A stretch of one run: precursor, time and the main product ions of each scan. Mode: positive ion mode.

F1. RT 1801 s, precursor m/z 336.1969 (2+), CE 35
<mz>327.8526</mz><i>100</i>
<mz>372.3497</mz><i>6</i>
<mz>272.1552</mz><i>4</i>
<mz>300.1455</mz><i>4</i>
<mz>318.1580</mz><i>3</i>
<mz>485.4346</mz><i>3</i>

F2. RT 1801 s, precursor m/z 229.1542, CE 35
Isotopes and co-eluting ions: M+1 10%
<mz>85.9806</mz><i>100</i>
<mz>185.0264</mz><i>39</i>
<mz>213.0771</mz><i>38</i>
<mz>118.0040</mz><i>16</i>
<mz>115.9320</mz><i>6</i>
<mz>167.9916</mz><i>5</i>
<mz>140.8779</mz><i>4</i>

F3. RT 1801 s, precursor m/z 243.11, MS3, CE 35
<mz>197.0096</mz><i>100</i>
<mz>225.0719</mz><i>72</i>
<mz>129.0091</mz><i>52</i>
<mz>132.0132</mz><i>9</i>

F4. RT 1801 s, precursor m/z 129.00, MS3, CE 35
<mz>83.9834</mz><i>100</i>
<mz>101.1209</mz><i>7</i>
<mz>111.0449</mz><i>4</i>

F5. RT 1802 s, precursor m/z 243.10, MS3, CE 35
<mz>197.0303</mz><i>100</i>
<mz>225.0467</mz><i>69</i>
<mz>128.9520</mz><i>49</i>
<mz>131.9836</mz><i>14</i>

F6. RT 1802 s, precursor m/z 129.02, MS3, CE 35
<mz>83.9984</mz><i>100</i>
<mz>100.9950</mz><i>9</i>
<mz>110.9211</mz><i>5</i>

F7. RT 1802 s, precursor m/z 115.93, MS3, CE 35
<mz>69.8485</mz><i>100</i>

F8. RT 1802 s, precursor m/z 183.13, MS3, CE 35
<mz>69.9898</mz><i>100</i>
<mz>154.5567</mz><i>16</i>
<mz>86.1691</mz><i>14</i>

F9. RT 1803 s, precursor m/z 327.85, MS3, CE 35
<mz>170.0210</mz><i>100</i>
<mz>244.2595</mz><i>45</i>
<mz>283.2066</mz><i>36</i>
<mz>305.3008</mz><i>28</i>
<mz>255.2218</mz><i>24</i>
<mz>226.1185</mz><i>11</i>
<mz>256.3771</mz><i>11</i>
<mz>160.0798</mz><i>10</i>
<mz>272.2122</mz><i>8</i>
<mz>313.5784</mz><i>7</i>
<mz>319.3362</mz><i>6</i>
<mz>227.1809</mz><i>6</i>
<mz>300.1917</mz><i>5</i>
<mz>280.4648</mz><i>5</i>
<mz>271.0775</mz><i>5</i>
<mz>129.0515</mz><i>4</i>
<mz>253.1883</mz><i>4</i>

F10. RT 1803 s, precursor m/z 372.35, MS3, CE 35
<mz>354.3674</mz><i>100</i>
<mz>355.3297</mz><i>93</i>
<mz>302.4708</mz><i>9</i>

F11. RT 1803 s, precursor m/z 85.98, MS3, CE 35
<mz>69.1787</mz><i>100</i>

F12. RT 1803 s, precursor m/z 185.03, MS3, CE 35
<mz>86.0021</mz><i>100</i>
<mz>100.1234</mz><i>6</i>

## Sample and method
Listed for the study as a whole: food metagenome, blank sample
Acquired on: LTQ-FT (Thermo Fisher Scientific)
This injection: organism: food metagenome; food: Cheese (Parmesan)
Study: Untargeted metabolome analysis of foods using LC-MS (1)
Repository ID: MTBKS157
